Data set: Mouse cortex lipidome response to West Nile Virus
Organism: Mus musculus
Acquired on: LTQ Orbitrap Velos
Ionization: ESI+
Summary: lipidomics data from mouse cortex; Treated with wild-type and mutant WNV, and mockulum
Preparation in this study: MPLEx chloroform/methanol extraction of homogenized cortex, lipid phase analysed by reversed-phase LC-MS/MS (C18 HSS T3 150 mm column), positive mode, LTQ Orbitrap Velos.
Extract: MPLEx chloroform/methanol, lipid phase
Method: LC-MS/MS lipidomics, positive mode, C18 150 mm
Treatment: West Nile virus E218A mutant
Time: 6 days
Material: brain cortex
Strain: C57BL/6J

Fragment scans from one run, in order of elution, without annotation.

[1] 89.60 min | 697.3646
ions <- data.frame(mz = c(311.3278, 323.3057, 393.3837, 453.2319, 521.3799, 567.4324, 573.4620, 577.6262, 599.5564, 608.3572, 615.2404, 623.3774, 637.3600, 639.3279, 653.9012, 655.7120, 679.1766, 680.3748),
  ab = c(37, 9, 4, 4, 4, 4, 7, 8, 100, 4, 5, 9, 16, 7, 4, 8, 20, 14))

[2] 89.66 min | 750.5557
ions <- data.frame(mz = c(390.3435, 470.9801, 580.1180, 587.6241, 609.5659, 617.5898, 644.2179, 651.3838, 652.5905, 665.1398, 689.9080, 690.5828, 692.0175, 705.9886, 707.1025, 707.7667, 732.3708, 733.5244),
  ab = c(72, 17, 18, 16, 33, 18, 15, 25, 35, 42, 31, 47, 26, 21, 26, 49, 100, 34))

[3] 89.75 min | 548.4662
ions <- data.frame(mz = c(264.3019, 282.2590, 306.1506, 435.5335, 436.3517, 460.7619, 463.3637, 464.1999, 475.5101, 488.3137, 489.3203, 490.2463, 503.8245, 519.6030, 530.5327, 531.3555, 531.9846, 540.1740),
  ab = c(31, 12, 14, 17, 20, 17, 20, 14, 69, 31, 20, 33, 15, 12, 85, 100, 15, 53))

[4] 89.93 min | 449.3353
ions <- data.frame(mz = c(141.0859, 151.0500, 289.1335, 290.2129, 291.1616, 308.2224, 349.1252, 361.2400, 364.1241, 366.9402, 389.3601, 390.3623, 391.3200, 392.7507, 413.4148, 421.3244, 431.4171, 432.3689),
  ab = c(31, 12, 10, 28, 21, 12, 11, 23, 15, 24, 77, 26, 12, 12, 17, 12, 100, 39))

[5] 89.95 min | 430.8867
ions <- data.frame(mz = c(208.9211, 210.9678, 311.3451, 312.3423, 318.9046, 320.9374, 343.1561, 413.3286),
  ab = c(8, 7, 11, 2, 50, 100, 4, 3))

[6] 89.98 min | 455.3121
ions <- data.frame(mz = c(123.0410, 193.0814, 209.0773, 211.0937, 218.9884, 235.1296, 238.9979, 267.1203, 295.1508, 302.9329, 309.1722, 315.1552, 325.1627, 329.1707, 344.9793, 352.8690, 367.2070, 455.3107),
  ab = c(6, 5, 7, 7, 14, 4, 4, 5, 4, 14, 4, 8, 5, 8, 10, 4, 5, 100))

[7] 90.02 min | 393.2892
ions <- data.frame(mz = c(193.2101, 221.0506, 237.2016, 261.2450, 265.2857, 275.1525, 281.1980, 288.0841, 305.2564, 307.2495, 311.1814, 319.2136, 333.1240, 335.2334, 347.1888, 351.3635, 352.3176, 375.2535),
  ab = c(11, 10, 14, 10, 11, 24, 9, 14, 40, 9, 41, 14, 62, 28, 18, 12, 16, 100))
